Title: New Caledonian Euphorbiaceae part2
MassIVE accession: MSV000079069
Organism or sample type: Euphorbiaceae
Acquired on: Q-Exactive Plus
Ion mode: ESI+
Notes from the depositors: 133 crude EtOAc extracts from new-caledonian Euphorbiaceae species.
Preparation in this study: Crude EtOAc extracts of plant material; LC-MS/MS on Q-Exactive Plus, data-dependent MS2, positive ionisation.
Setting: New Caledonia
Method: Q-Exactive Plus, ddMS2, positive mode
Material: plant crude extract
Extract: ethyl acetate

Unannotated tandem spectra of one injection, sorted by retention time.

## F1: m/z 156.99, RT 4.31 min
Mz=74.938 h=19
Mz=78.997 h=17
Mz=92.948 h=6
Mz=97.008 h=30
Mz=106.992 h=91
Mz=115.964 h=66
Mz=125.003 h=100
Mz=133.975 h=11

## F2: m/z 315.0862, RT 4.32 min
Mz=65.003 h=8
Mz=121.101 h=2
Mz=163.076 h=1
Mz=165.127 h=1
Mz=182.149 h=1
Mz=201.091 h=2
Mz=227.107 h=16
Mz=300.062 h=33
Mz=301.066 h=3
Mz=315.086 h=100

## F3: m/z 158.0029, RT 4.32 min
Mz=55.935 h=19
Mz=74.938 h=7
Mz=76.933 h=4
Mz=78.997 h=20
Mz=90.948 h=5
Mz=97.008 h=25
Mz=102.092 h=4
Mz=106.992 h=100
Mz=107.951 h=5
Mz=115.964 h=20
Mz=117.960 h=15
Mz=125.003 h=89
Mz=128.951 h=27
Mz=135.945 h=14
Mz=146.961 h=6
Mz=153.956 h=4

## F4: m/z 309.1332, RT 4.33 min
Mz=69.070 h=20
Mz=181.049 h=8
Mz=223.060 h=100
Mz=225.039 h=9
Mz=235.061 h=16
Mz=266.248 h=4

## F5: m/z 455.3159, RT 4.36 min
Mz=69.070 h=31
Mz=81.070 h=46
Mz=93.070 h=33
Mz=95.086 h=83
Mz=107.086 h=70
Mz=109.101 h=100
Mz=119.086 h=47
Mz=121.101 h=79
Mz=123.117 h=32
Mz=133.101 h=57
Mz=135.117 h=46
Mz=145.101 h=44
Mz=147.117 h=41
Mz=159.117 h=36
Mz=161.132 h=45
Mz=173.133 h=31
Mz=175.148 h=33
Mz=177.164 h=29
Mz=185.132 h=45
Mz=187.148 h=30
Mz=189.164 h=41
Mz=201.163 h=42

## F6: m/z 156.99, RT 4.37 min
Mz=74.938 h=22
Mz=78.997 h=17
Mz=92.948 h=6
Mz=97.008 h=31
Mz=106.992 h=96
Mz=115.964 h=73
Mz=125.003 h=100
Mz=133.975 h=12

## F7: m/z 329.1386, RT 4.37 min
Mz=214.095 h=6
Mz=237.090 h=4
Mz=239.106 h=7
Mz=241.122 h=8
Mz=252.114 h=8
Mz=255.138 h=4
Mz=265.122 h=33
Mz=266.125 h=5
Mz=269.117 h=7
Mz=270.125 h=100
Mz=271.128 h=11

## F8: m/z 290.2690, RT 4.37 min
Mz=56.050 h=11
Mz=57.071 h=13
Mz=58.066 h=10
Mz=71.086 h=7
Mz=74.061 h=20
Mz=88.076 h=12
Mz=109.101 h=6
Mz=118.086 h=8
Mz=122.081 h=17
Mz=242.247 h=100
Mz=243.251 h=12
Mz=272.257 h=9
Mz=290.268 h=80

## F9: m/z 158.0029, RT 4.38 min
Mz=55.935 h=20
Mz=74.938 h=7
Mz=76.933 h=4
Mz=78.998 h=19
Mz=90.948 h=4
Mz=97.008 h=25
Mz=102.092 h=4
Mz=106.992 h=100
Mz=115.964 h=18
Mz=117.960 h=14
Mz=125.003 h=87
Mz=128.951 h=27
Mz=135.945 h=13
Mz=146.961 h=7

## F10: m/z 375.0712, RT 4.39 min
Mz=316.057 h=6
Mz=326.042 h=5
Mz=329.028 h=15
Mz=342.036 h=67
Mz=343.040 h=11
Mz=344.052 h=19
Mz=345.023 h=22
Mz=359.039 h=8
Mz=360.047 h=100
Mz=361.050 h=10
Mz=375.070 h=84

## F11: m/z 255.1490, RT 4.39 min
Mz=72.081 h=8
Mz=92.050 h=22
Mz=135.055 h=7
Mz=168.080 h=7
Mz=178.110 h=6
Mz=185.083 h=5
Mz=185.107 h=8
Mz=186.092 h=5
Mz=212.094 h=17
Mz=213.102 h=100
Mz=214.106 h=12
Mz=255.149 h=60

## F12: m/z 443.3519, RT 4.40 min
Mz=57.070 h=11
Mz=69.070 h=17
Mz=81.070 h=65
Mz=95.086 h=100
Mz=97.101 h=11
Mz=107.085 h=14
Mz=109.101 h=34
Mz=119.086 h=13
Mz=121.101 h=14
Mz=123.117 h=25
Mz=133.101 h=11
Mz=135.117 h=16
Mz=137.132 h=85
Mz=145.101 h=12
Mz=147.116 h=14
Mz=149.132 h=13
Mz=157.101 h=12
Mz=159.116 h=14
Mz=171.116 h=10
Mz=185.132 h=11
Mz=187.148 h=14
Mz=197.132 h=10

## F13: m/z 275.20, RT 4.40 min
Mz=55.055 h=25
Mz=67.055 h=19
Mz=69.070 h=20
Mz=79.055 h=24
Mz=81.070 h=36
Mz=91.054 h=32
Mz=93.070 h=34
Mz=95.086 h=35
Mz=105.070 h=61
Mz=107.086 h=27
Mz=109.102 h=23
Mz=119.086 h=66
Mz=121.101 h=28
Mz=131.086 h=32
Mz=133.101 h=72
Mz=145.101 h=38
Mz=147.117 h=92
Mz=149.096 h=21
Mz=159.116 h=46
Mz=161.132 h=29
Mz=173.133 h=34
Mz=275.200 h=100

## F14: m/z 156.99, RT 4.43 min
Mz=74.938 h=20
Mz=78.997 h=17
Mz=92.948 h=6
Mz=97.008 h=30
Mz=106.992 h=92
Mz=115.964 h=66
Mz=125.003 h=100
Mz=133.975 h=12

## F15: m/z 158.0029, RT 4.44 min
Mz=55.935 h=19
Mz=74.938 h=8
Mz=76.933 h=5
Mz=78.997 h=19
Mz=90.948 h=4
Mz=97.008 h=28
Mz=102.092 h=4
Mz=106.992 h=100
Mz=115.964 h=21
Mz=117.960 h=16
Mz=125.003 h=90
Mz=128.951 h=27
Mz=135.945 h=14
Mz=146.961 h=6
Mz=153.956 h=4

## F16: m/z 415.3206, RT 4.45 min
Mz=57.070 h=9
Mz=67.055 h=7
Mz=69.070 h=13
Mz=81.070 h=66
Mz=83.086 h=11
Mz=95.086 h=98
Mz=107.085 h=11
Mz=109.101 h=44
Mz=119.085 h=9
Mz=121.101 h=14
Mz=123.117 h=45
Mz=133.101 h=12
Mz=135.117 h=10
Mz=137.132 h=100
Mz=138.136 h=7
Mz=147.117 h=15
Mz=149.132 h=10
Mz=161.133 h=11
Mz=173.132 h=16
Mz=189.128 h=7
Mz=201.164 h=12
Mz=217.122 h=10

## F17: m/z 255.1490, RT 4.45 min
Mz=92.050 h=22
Mz=110.060 h=4
Mz=135.055 h=6
Mz=168.080 h=6
Mz=178.110 h=6
Mz=185.107 h=9
Mz=212.094 h=19
Mz=213.102 h=100
Mz=214.105 h=10
Mz=255.149 h=58

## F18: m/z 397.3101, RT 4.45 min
Mz=81.070 h=14
Mz=93.070 h=8
Mz=95.086 h=27
Mz=105.070 h=10
Mz=107.086 h=17
Mz=109.101 h=18
Mz=119.086 h=17
Mz=121.101 h=31
Mz=123.117 h=10
Mz=133.101 h=20
Mz=135.117 h=21
Mz=137.132 h=8
Mz=147.117 h=61
Mz=149.132 h=9
Mz=161.132 h=100
Mz=163.148 h=13
Mz=175.148 h=8
Mz=187.148 h=9
Mz=189.164 h=14
Mz=191.179 h=21
Mz=203.179 h=14
Mz=217.195 h=8

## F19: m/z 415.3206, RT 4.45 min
Mz=57.071 h=12
Mz=67.055 h=8
Mz=69.070 h=14
Mz=81.070 h=74
Mz=83.086 h=12
Mz=95.086 h=100
Mz=96.089 h=13
Mz=107.086 h=8
Mz=109.101 h=41
Mz=119.085 h=7
Mz=121.101 h=14
Mz=123.117 h=41
Mz=133.101 h=10
Mz=135.117 h=11
Mz=137.132 h=99
Mz=138.136 h=22
Mz=147.117 h=13
Mz=149.132 h=8
Mz=161.132 h=13
Mz=173.133 h=11
Mz=201.164 h=11
Mz=217.122 h=8

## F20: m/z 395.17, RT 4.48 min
Mz=98.097 h=100
Mz=182.154 h=19
Mz=311.117 h=58
Mz=312.120 h=5

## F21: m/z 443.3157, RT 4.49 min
Mz=57.071 h=10
Mz=67.055 h=12
Mz=69.070 h=14
Mz=81.070 h=75
Mz=83.086 h=12
Mz=95.086 h=100
Mz=107.086 h=9
Mz=109.101 h=47
Mz=121.101 h=11
Mz=123.117 h=45
Mz=135.117 h=10
Mz=137.132 h=99
Mz=138.136 h=8
Mz=147.117 h=10
Mz=149.132 h=7
Mz=157.101 h=7
Mz=161.132 h=7
Mz=171.116 h=8
Mz=173.132 h=7
Mz=201.163 h=8
Mz=217.122 h=16
Mz=263.128 h=7

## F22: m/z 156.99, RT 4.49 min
Mz=74.938 h=21
Mz=78.997 h=17
Mz=92.948 h=7
Mz=97.008 h=29
Mz=106.992 h=90
Mz=115.964 h=72
Mz=125.003 h=100
Mz=133.975 h=12

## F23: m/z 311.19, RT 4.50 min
Mz=57.071 h=13
Mz=98.097 h=9
Mz=153.054 h=7
Mz=181.050 h=4
Mz=209.117 h=100
Mz=210.120 h=8
Mz=237.112 h=22

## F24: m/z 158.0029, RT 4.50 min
Mz=55.935 h=19
Mz=74.938 h=8
Mz=76.933 h=5
Mz=78.997 h=19
Mz=90.948 h=4
Mz=97.008 h=27
Mz=102.092 h=4
Mz=106.992 h=100
Mz=107.951 h=4
Mz=115.964 h=19
Mz=117.960 h=15
Mz=125.003 h=88
Mz=128.951 h=26
Mz=135.945 h=12
Mz=146.961 h=7

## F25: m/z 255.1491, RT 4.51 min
Mz=92.050 h=24
Mz=135.055 h=6
Mz=168.080 h=7
Mz=178.110 h=6
Mz=185.083 h=5
Mz=185.107 h=8
Mz=186.091 h=5
Mz=195.092 h=4
Mz=212.094 h=18
Mz=213.102 h=100
Mz=214.106 h=10
Mz=255.149 h=62

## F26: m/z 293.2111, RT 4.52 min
Mz=67.055 h=39
Mz=69.070 h=31
Mz=71.086 h=71
Mz=79.055 h=24
Mz=81.070 h=43
Mz=83.086 h=32
Mz=91.055 h=30
Mz=93.070 h=44
Mz=95.049 h=33
Mz=95.086 h=37
Mz=99.081 h=36
Mz=105.070 h=24
Mz=107.049 h=29
Mz=107.086 h=24
Mz=119.086 h=29
Mz=121.101 h=24
Mz=133.101 h=35
Mz=145.101 h=24
Mz=151.112 h=100
Mz=161.096 h=37
Mz=163.111 h=44
Mz=177.127 h=54

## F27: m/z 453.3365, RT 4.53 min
Mz=81.070 h=28
Mz=95.086 h=55
Mz=105.070 h=30
Mz=107.086 h=49
Mz=109.101 h=40
Mz=119.086 h=62
Mz=121.101 h=49
Mz=133.101 h=48
Mz=135.117 h=27
Mz=145.101 h=40
Mz=147.117 h=29
Mz=159.117 h=46
Mz=161.132 h=32
Mz=173.132 h=32
Mz=175.148 h=37
Mz=187.148 h=50
Mz=189.164 h=90
Mz=201.164 h=100
Mz=203.179 h=24
Mz=213.164 h=35
Mz=215.179 h=37
Mz=219.174 h=28

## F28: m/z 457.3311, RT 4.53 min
Mz=55.055 h=6
Mz=57.071 h=8
Mz=67.055 h=9
Mz=69.070 h=11
Mz=81.070 h=70
Mz=83.086 h=7
Mz=95.086 h=100
Mz=107.086 h=6
Mz=109.101 h=40
Mz=121.101 h=9
Mz=123.117 h=44
Mz=135.117 h=8
Mz=137.132 h=96
Mz=138.136 h=6
Mz=149.132 h=7
Mz=157.101 h=5
Mz=171.117 h=9
Mz=185.133 h=5
Mz=197.132 h=6
Mz=213.127 h=11
Mz=215.143 h=10
Mz=225.163 h=6

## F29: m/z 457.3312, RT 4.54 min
Mz=57.071 h=10
Mz=67.055 h=10
Mz=69.070 h=11
Mz=81.070 h=72
Mz=82.074 h=7
Mz=83.086 h=9
Mz=95.086 h=100
Mz=96.089 h=11
Mz=107.086 h=6
Mz=109.101 h=38
Mz=121.101 h=7
Mz=123.117 h=44
Mz=124.120 h=5
Mz=135.117 h=7
Mz=137.133 h=93
Mz=138.136 h=15
Mz=149.132 h=5
Mz=171.117 h=7
Mz=179.179 h=5
Mz=197.132 h=5
Mz=213.127 h=8
Mz=215.143 h=9

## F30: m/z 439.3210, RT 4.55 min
Mz=81.070 h=52
Mz=95.086 h=100
Mz=107.086 h=39
Mz=109.101 h=70
Mz=119.086 h=39
Mz=121.101 h=45
Mz=123.117 h=45
Mz=133.101 h=45
Mz=135.117 h=50
Mz=137.133 h=40
Mz=145.101 h=32
Mz=147.117 h=50
Mz=159.117 h=36
Mz=161.132 h=46
Mz=171.117 h=35
Mz=185.133 h=48
Mz=189.128 h=48
Mz=191.179 h=52
Mz=203.143 h=67
Mz=203.180 h=33
Mz=213.128 h=31
Mz=393.315 h=35

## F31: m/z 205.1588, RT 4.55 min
Mz=69.070 h=16
Mz=81.070 h=65
Mz=83.050 h=32
Mz=93.070 h=20
Mz=95.086 h=52
Mz=105.070 h=50
Mz=107.086 h=32
Mz=109.101 h=25
Mz=119.086 h=37
Mz=121.101 h=38
Mz=123.117 h=100
Mz=131.086 h=35
Mz=133.101 h=28
Mz=135.117 h=23
Mz=145.101 h=85
Mz=147.117 h=24
Mz=159.117 h=18
Mz=173.133 h=39
Mz=175.148 h=99
Mz=177.164 h=17
Mz=187.148 h=59
Mz=205.159 h=75

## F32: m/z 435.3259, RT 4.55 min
Mz=81.070 h=30
Mz=93.070 h=29
Mz=95.086 h=63
Mz=105.070 h=29
Mz=107.086 h=68
Mz=109.101 h=49
Mz=119.086 h=68
Mz=121.101 h=44
Mz=133.101 h=55
Mz=145.101 h=49
Mz=147.117 h=38
Mz=159.117 h=70
Mz=173.133 h=52
Mz=175.148 h=60
Mz=187.148 h=47
Mz=189.164 h=52
Mz=199.148 h=52
Mz=201.164 h=100
Mz=213.164 h=61
Mz=215.179 h=32
Mz=389.320 h=48
Mz=435.325 h=39

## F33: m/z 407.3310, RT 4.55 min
Mz=81.070 h=26
Mz=95.086 h=49
Mz=105.070 h=24
Mz=107.086 h=45
Mz=109.101 h=40
Mz=119.086 h=34
Mz=121.101 h=41
Mz=133.101 h=30
Mz=135.117 h=19
Mz=145.101 h=35
Mz=147.117 h=20
Mz=149.132 h=19
Mz=159.117 h=26
Mz=173.132 h=34
Mz=175.148 h=23
Mz=187.148 h=100
Mz=189.164 h=24
Mz=199.148 h=20
Mz=201.164 h=30
Mz=213.164 h=48
Mz=215.179 h=35
Mz=407.331 h=21

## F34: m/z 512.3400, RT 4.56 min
Mz=64.918 h=7
Mz=69.070 h=1
Mz=76.067 h=1
Mz=86.873 h=1
Mz=123.117 h=1
Mz=135.117 h=1
Mz=142.178 h=1
Mz=310.066 h=1
Mz=467.349 h=21
Mz=468.354 h=16
Mz=469.355 h=2
Mz=512.343 h=100

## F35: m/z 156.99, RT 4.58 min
Mz=74.938 h=24
Mz=78.998 h=16
Mz=92.948 h=7
Mz=97.008 h=29
Mz=106.992 h=90
Mz=115.964 h=81
Mz=125.003 h=100
Mz=133.975 h=14

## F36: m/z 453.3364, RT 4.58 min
Mz=81.070 h=31
Mz=93.070 h=30
Mz=95.086 h=77
Mz=105.070 h=39
Mz=107.086 h=71
Mz=109.102 h=57
Mz=119.086 h=78
Mz=121.101 h=61
Mz=123.117 h=28
Mz=133.101 h=59
Mz=135.117 h=38
Mz=145.101 h=60
Mz=147.117 h=34
Mz=159.117 h=64
Mz=161.132 h=42
Mz=173.133 h=33
Mz=175.148 h=47
Mz=187.148 h=68
Mz=189.164 h=73
Mz=201.164 h=100
Mz=213.164 h=34
Mz=215.179 h=51

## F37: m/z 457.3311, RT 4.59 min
Mz=57.070 h=9
Mz=67.055 h=7
Mz=69.070 h=13
Mz=81.070 h=74
Mz=83.086 h=9
Mz=93.070 h=7
Mz=95.086 h=100
Mz=107.086 h=13
Mz=109.101 h=42
Mz=121.101 h=8
Mz=123.117 h=48
Mz=133.101 h=12
Mz=135.117 h=13
Mz=137.132 h=96
Mz=138.136 h=4
Mz=147.116 h=7
Mz=149.132 h=8
Mz=159.117 h=8
Mz=171.116 h=9
Mz=213.127 h=10
Mz=215.143 h=14
Mz=243.174 h=4

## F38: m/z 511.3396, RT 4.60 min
Mz=64.070 h=26
Mz=64.074 h=24
Mz=72.011 h=3
Mz=347.204 h=3
Mz=406.823 h=3
Mz=467.346 h=12
Mz=511.341 h=100

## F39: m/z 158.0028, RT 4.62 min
Mz=55.935 h=18
Mz=74.938 h=9
Mz=76.933 h=5
Mz=78.997 h=20
Mz=90.948 h=5
Mz=97.008 h=28
Mz=102.092 h=5
Mz=106.992 h=100
Mz=115.964 h=23
Mz=117.960 h=17
Mz=125.002 h=94
Mz=128.951 h=25
Mz=135.945 h=11
Mz=146.961 h=5

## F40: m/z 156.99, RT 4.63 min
Mz=74.938 h=22
Mz=78.997 h=16
Mz=92.948 h=7
Mz=97.008 h=29
Mz=106.992 h=89
Mz=115.964 h=74
Mz=125.002 h=100
Mz=133.974 h=13

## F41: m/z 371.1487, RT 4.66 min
Mz=213.091 h=5
Mz=241.086 h=5
Mz=265.122 h=21
Mz=269.117 h=9
Mz=270.124 h=100
Mz=271.128 h=12
Mz=283.132 h=8
Mz=298.119 h=90
Mz=299.123 h=10
Mz=301.106 h=23
Mz=311.128 h=5

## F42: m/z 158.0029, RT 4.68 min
Mz=55.935 h=17
Mz=74.938 h=9
Mz=76.933 h=5
Mz=78.997 h=20
Mz=97.008 h=27
Mz=106.992 h=100
Mz=115.964 h=25
Mz=117.960 h=18
Mz=125.003 h=89
Mz=128.951 h=23
Mz=135.945 h=11
Mz=146.961 h=5

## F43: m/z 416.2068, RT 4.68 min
Mz=265.121 h=10
Mz=270.124 h=33
Mz=298.119 h=100
Mz=299.123 h=10
Mz=301.107 h=21
Mz=311.128 h=10

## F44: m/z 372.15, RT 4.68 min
Mz=213.091 h=5
Mz=241.086 h=6
Mz=265.122 h=17
Mz=266.125 h=5
Mz=269.117 h=9
Mz=270.125 h=100
Mz=271.128 h=28
Mz=283.132 h=7
Mz=298.120 h=76
Mz=299.123 h=24
Mz=301.107 h=20
Mz=302.110 h=6
Mz=311.127 h=5

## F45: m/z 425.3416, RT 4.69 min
Mz=69.070 h=36
Mz=81.070 h=66
Mz=83.086 h=24
Mz=93.070 h=25
Mz=95.086 h=100
Mz=107.086 h=44
Mz=109.101 h=63
Mz=119.086 h=31
Mz=121.101 h=40
Mz=123.117 h=54
Mz=133.101 h=58
Mz=135.117 h=37
Mz=137.132 h=38
Mz=145.101 h=26
Mz=147.117 h=41
Mz=149.132 h=28
Mz=159.117 h=34
Mz=161.132 h=52
Mz=173.132 h=28
Mz=189.164 h=23
Mz=227.179 h=39
Mz=351.304 h=25

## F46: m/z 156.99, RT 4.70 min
Mz=74.938 h=26
Mz=78.997 h=16
Mz=92.948 h=8
Mz=97.008 h=30
Mz=106.992 h=93
Mz=115.964 h=90
Mz=125.003 h=100
Mz=133.975 h=15

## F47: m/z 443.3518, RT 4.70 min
Mz=69.070 h=16
Mz=81.070 h=75
Mz=83.086 h=21
Mz=93.070 h=11
Mz=95.086 h=100
Mz=107.086 h=17
Mz=109.101 h=61
Mz=121.101 h=17
Mz=123.117 h=58
Mz=133.101 h=13
Mz=135.117 h=20
Mz=137.133 h=90
Mz=149.133 h=20
Mz=159.117 h=12
Mz=161.132 h=17
Mz=173.133 h=15
Mz=175.148 h=17
Mz=187.149 h=12
Mz=199.148 h=23
Mz=201.164 h=32
Mz=229.196 h=12
Mz=245.155 h=21

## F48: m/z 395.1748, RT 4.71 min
Mz=98.097 h=100
Mz=182.154 h=16
Mz=311.117 h=54
Mz=312.120 h=5

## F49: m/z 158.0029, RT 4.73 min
Mz=55.935 h=16
Mz=74.938 h=9
Mz=76.933 h=5
Mz=78.997 h=18
Mz=97.008 h=29
Mz=106.992 h=100
Mz=115.964 h=23
Mz=117.960 h=18
Mz=125.002 h=96
Mz=128.951 h=23
Mz=135.945 h=10
Mz=146.961 h=6

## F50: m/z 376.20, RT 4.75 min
Mz=57.071 h=30
Mz=65.031 h=6
Mz=155.016 h=11
Mz=211.078 h=38
Mz=212.082 h=11
Mz=302.133 h=4
Mz=319.135 h=16
Mz=320.138 h=9
Mz=343.172 h=16
Mz=344.175 h=8
Mz=358.195 h=100
Mz=359.199 h=56
Mz=360.197 h=11
Mz=376.202 h=71

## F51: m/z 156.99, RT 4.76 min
Mz=74.938 h=27
Mz=78.997 h=17
Mz=92.948 h=8
Mz=97.008 h=31
Mz=106.992 h=92
Mz=115.964 h=83
Mz=125.002 h=100
Mz=133.975 h=14

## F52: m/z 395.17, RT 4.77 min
Mz=98.097 h=100
Mz=99.100 h=5
Mz=182.154 h=15
Mz=311.117 h=52
Mz=312.120 h=5

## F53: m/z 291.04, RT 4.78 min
Mz=276.018 h=100
Mz=277.022 h=11
Mz=291.041 h=50

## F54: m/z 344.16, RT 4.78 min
Mz=59.050 h=5
Mz=240.232 h=6
Mz=243.101 h=100
Mz=244.105 h=33
Mz=264.114 h=5
Mz=265.121 h=13
Mz=266.125 h=5
Mz=279.138 h=9
Mz=280.141 h=4
Mz=283.132 h=4
Mz=307.132 h=6

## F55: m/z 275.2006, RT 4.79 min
Mz=64.072 h=23
Mz=69.070 h=7
Mz=81.070 h=14
Mz=93.070 h=7
Mz=95.086 h=23
Mz=105.070 h=12
Mz=107.086 h=9
Mz=109.102 h=9
Mz=119.086 h=14
Mz=121.101 h=24
Mz=133.101 h=24
Mz=135.117 h=12
Mz=145.101 h=8
Mz=147.117 h=26
Mz=159.116 h=16
Mz=161.133 h=7
Mz=173.132 h=34
Mz=205.122 h=8
Mz=229.195 h=100
Mz=230.198 h=10
Mz=257.189 h=7
Mz=275.199 h=14

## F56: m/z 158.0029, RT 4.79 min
Mz=55.935 h=16
Mz=74.938 h=10
Mz=76.933 h=7
Mz=78.998 h=19
Mz=97.008 h=30
Mz=102.092 h=4
Mz=106.992 h=100
Mz=115.964 h=26
Mz=117.960 h=20
Mz=125.003 h=94
Mz=128.951 h=21
Mz=135.945 h=10
Mz=146.961 h=5

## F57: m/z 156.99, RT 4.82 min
Mz=74.938 h=29
Mz=78.997 h=17
Mz=92.948 h=9
Mz=97.008 h=30
Mz=106.992 h=91
Mz=115.964 h=98
Mz=125.003 h=100
Mz=133.975 h=16

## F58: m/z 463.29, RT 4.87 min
Mz=107.085 h=4
Mz=119.086 h=23
Mz=120.089 h=14
Mz=135.080 h=5
Mz=184.099 h=69
Mz=185.106 h=13
Mz=210.128 h=93
Mz=211.110 h=61
Mz=211.129 h=9
Mz=225.139 h=9
Mz=226.147 h=15
Mz=227.154 h=9
Mz=237.138 h=9
Mz=351.174 h=19
Mz=378.182 h=29
Mz=379.189 h=33
Mz=420.233 h=5
Mz=421.238 h=100
Mz=422.243 h=20
Mz=463.285 h=67

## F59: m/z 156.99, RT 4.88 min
Mz=74.938 h=27
Mz=78.998 h=16
Mz=92.948 h=9
Mz=97.008 h=30
Mz=106.992 h=87
Mz=115.964 h=90
Mz=125.003 h=100
Mz=133.975 h=16

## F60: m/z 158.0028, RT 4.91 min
Mz=55.935 h=15
Mz=74.938 h=10
Mz=76.933 h=7
Mz=78.997 h=19
Mz=97.008 h=30
Mz=102.092 h=5
Mz=106.992 h=100
Mz=115.964 h=29
Mz=117.960 h=23
Mz=125.003 h=100
Mz=128.951 h=20
Mz=133.975 h=5
Mz=135.945 h=10
Mz=146.961 h=5
